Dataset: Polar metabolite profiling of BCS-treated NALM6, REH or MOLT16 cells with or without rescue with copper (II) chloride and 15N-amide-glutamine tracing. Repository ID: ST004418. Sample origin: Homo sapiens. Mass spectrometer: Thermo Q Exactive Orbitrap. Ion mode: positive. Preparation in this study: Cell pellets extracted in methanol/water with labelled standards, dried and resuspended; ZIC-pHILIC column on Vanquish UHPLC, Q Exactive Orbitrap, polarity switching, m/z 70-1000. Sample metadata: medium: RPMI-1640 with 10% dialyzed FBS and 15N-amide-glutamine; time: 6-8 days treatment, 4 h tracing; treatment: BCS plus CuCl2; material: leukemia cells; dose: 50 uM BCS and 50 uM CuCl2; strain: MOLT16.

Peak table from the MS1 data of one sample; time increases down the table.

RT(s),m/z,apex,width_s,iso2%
705,189.051,7.2e5,42,-
705,346.087,5.3e5,16,-
705,386.079,3.9e5,13,-
705,162.040,3.2e5,62,-
705,740.008,2.7e5,16,29
705,129.018,2.7e5,42,-
705,469.129,2.4e5,18,-
705,405.074,2.2e5,18,-
705,444.078,1.6e5,12,-
705,422.092,1.4e5,56,-
705,449.033,1.2e5,10,-
705,407.091,9.2e4,19,-
705,291.031,8.3e4,9,-
705,521.089,7.6e4,6,-
705,414.977,6.9e4,7,-
705,358.981,6.8e4,6,-
705,219.057,6.2e4,45,-
705,382.096,5.8e4,12,-
707,231.061,9.3e5,42,-
707,147.029,7.9e5,45,-
707,383.092,6.0e5,33,-
707,319.076,4.6e5,19,-
707,174.998,4.5e5,22,-
707,369.052,3.1e5,39,-
707,319.065,3.0e5,102,-
707,211.019,2.9e5,24,-
707,320.107,2.7e5,12,-
707,238.038,2.5e5,13,-
707,477.084,2.3e5,16,-
707,336.999,2.3e5,13,-
707,302.097,2.1e5,13,-
707,445.038,1.7e5,12,-
707,332.044,1.6e5,10,-
707,193.009,1.5e5,24,-
707,144.029,1.5e5,71,-
707,268.066,1.4e5,19,-
707,274.066,1.3e5,12,-
707,398.091,1.3e5,99,-
707,443.093,1.1e5,18,-
707,451.050,1.1e5,7,-
707,472.130,1.1e5,15,-
707,525.120,8.9e4,22,-
707,616.159,8.7e4,13,-
707,462.054,8.3e4,9,-
707,261.021,8.0e4,9,-
707,381.076,7.2e4,44,-
707,179.045,7.1e4,9,-
707,263.075,6.9e4,16,-
707,436.341,5.9e4,367,-
708,613.155,4.7e5,15,-
708,233.026,4.1e5,13,-
708,360.052,3.1e5,30,-
708,337.076,2.3e5,111,-
708,255.008,2.1e5,24,-
708,172.024,2.0e5,42,-
708,467.114,1.4e5,73,-
708,448.050,1.0e5,9,-
708,446.092,1.0e5,10,-
708,467.008,8.4e4,9,-
708,326.070,8.0e4,16,-
708,289.102,7.1e4,15,-
708,336.055,7.0e4,41,-
708,130.159,6.8e4,111,-
708,392.081,6.2e4,10,-
710,348.075,4.6e5,15,-
710,289.066,2.2e5,18,-
710,641.146,1.2e5,13,-
710,240.050,1.1e5,18,-
710,461.358,7.8e4,90,-
710,618.162,5.8e4,9,-
711,244.045,7.6e5,13,-
711,220.093,2.6e5,15,-
711,176.103,2.4e5,113,-
711,261.071,2.3e5,13,-
711,323.044,2.0e5,13,-
711,487.028,1.2e5,21,-
711,226.035,1.2e5,13,-
711,266.026,1.2e5,13,-
711,598.000,1.1e5,19,-
711,460.078,1.1e5,9,-
711,254.106,1.1e5,49,-
711,673.054,8.6e4,10,-
711,577.095,7.4e4,10,-
711,360.032,7.3e4,16,-
711,481.008,7.3e4,7,-
711,202.181,6.8e4,433,-
711,160.133,6.6e4,420,-
713,348.055,5.9e5,21,-
713,443.051,5.6e5,13,-
713,465.033,3.2e5,15,-
713,165.051,2.2e5,16,-
713,124.041,1.7e5,16,-
713,200.041,1.5e5,16,-
713,355.097,1.4e5,18,-
713,274.040,1.3e5,15,-
713,315.066,1.3e5,13,-
713,194.030,1.2e5,13,-
713,124.024,9.4e4,10,-
713,697.049,9.2e4,10,-
713,211.003,7.8e4,13,-
713,259.092,6.9e4,18,-
713,375.000,6.9e4,9,-
714,82.014,2.3e5,13,-
714,277.102,2.1e5,16,-
714,269.037,1.9e5,21,-
714,404.021,1.9e5,22,-
714,506.077,1.0e5,16,-
714,590.089,9.4e4,13,-
714,156.991,8.5e4,12,-
714,136.039,8.4e4,25,-
714,211.036,7.9e4,12,-
714,157.989,6.6e4,10,-
714,324.997,6.1e4,7,-
714,217.045,6.0e4,9,-
716,213.036,1.7e5,13,-
716,165.068,1.1e5,12,-
716,143.155,7.6e4,433,-
716,182.078,7.0e4,13,-
716,361.036,6.1e4,12,-
717,236.051,3.1e5,13,-
717,344.057,2.4e5,24,-
717,265.066,1.6e5,18,-
717,203.150,1.5e5,18,-
717,344.990,1.2e5,10,-
717,411.123,1.0e5,16,-
717,141.051,9.9e4,15,-
719,746.096,1.3e5,30,-
719,190.119,8.8e4,37,-
719,485.124,7.8e4,27,-
719,117.114,6.8e4,16,-
719,376.086,6.4e4,24,-
719,284.294,6.0e4,137,-
720,126.055,5.4e5,54,-
720,144.066,4.8e5,62,-
720,164.103,4.6e5,41,-
720,208.093,1.1e5,27,-
720,410.030,6.5e4,12,-
722,375.222,1.4e5,12,-
722,188.116,9.1e4,11,-
723,263.087,4.6e5,17,-
723,249.071,3.5e5,14,-
723,245.076,2.5e5,14,-
723,603.142,7.4e4,26,-
723,249.108,6.3e4,11,-
723,259.021,6.0e4,8,-
725,115.039,7.6e4,42,-
725,134.967,6.1e4,38,-
725,333.055,6.0e4,15,-
726,475.082,2.2e5,39,-
728,428.082,2.0e5,33,-
729,716.980,1.5e5,15,-
729,505.095,1.1e5,20,-
729,738.963,7.9e4,17,-
729,364.050,6.7e4,14,-
731,523.972,3.1e5,18,17
731,444.031,2.5e5,26,-
731,142.939,1.2e5,17,-
731,201.040,7.1e4,14,-
731,569.952,6.5e4,18,-
732,547.973,8.4e5,18,19
732,485.973,3.0e5,15,-
732,528.927,1.2e5,18,-
734,613.122,2.6e5,20,-
734,528.942,8.9e4,32,-
734,97.029,7.8e4,17,-
734,135.102,7.1e4,432,-
734,97.027,6.4e4,15,-
734,524.955,6.1e4,14,-
735,320.060,7.2e5,14,-
735,301.065,9.5e4,24,-
735,417.969,7.8e4,17,-
737,384.076,4.7e5,33,-
737,305.060,8.4e4,14,-
737,243.026,6.6e4,26,-
737,439.938,5.8e4,15,-
738,341.002,2.9e5,23,-
738,406.058,2.6e5,56,-
738,389.032,1.7e5,17,-
738,401.102,1.6e5,18,-
738,245.040,1.4e5,14,-
738,370.096,8.2e4,15,-
738,267.022,6.1e4,11,-
740,362.984,1.9e5,27,-
740,337.134,9.2e4,26,-
740,384.966,8.5e4,20,-
740,256.030,8.0e4,15,-
740,303.045,6.4e4,11,-
741,215.017,2.7e5,17,-
741,396.076,1.6e5,33,-
741,356.081,1.1e5,18,-
741,297.056,9.2e4,14,-
743,231.097,5.8e5,6,-
743,321.091,5.5e5,6,-
743,249.108,5.2e5,11,-
743,322.991,5.1e5,20,-
743,257.076,4.8e5,6,-
743,319.076,2.3e5,6,-
743,131.047,2.3e5,6,-
743,203.067,1.9e5,6,-
743,184.108,1.7e5,112,-
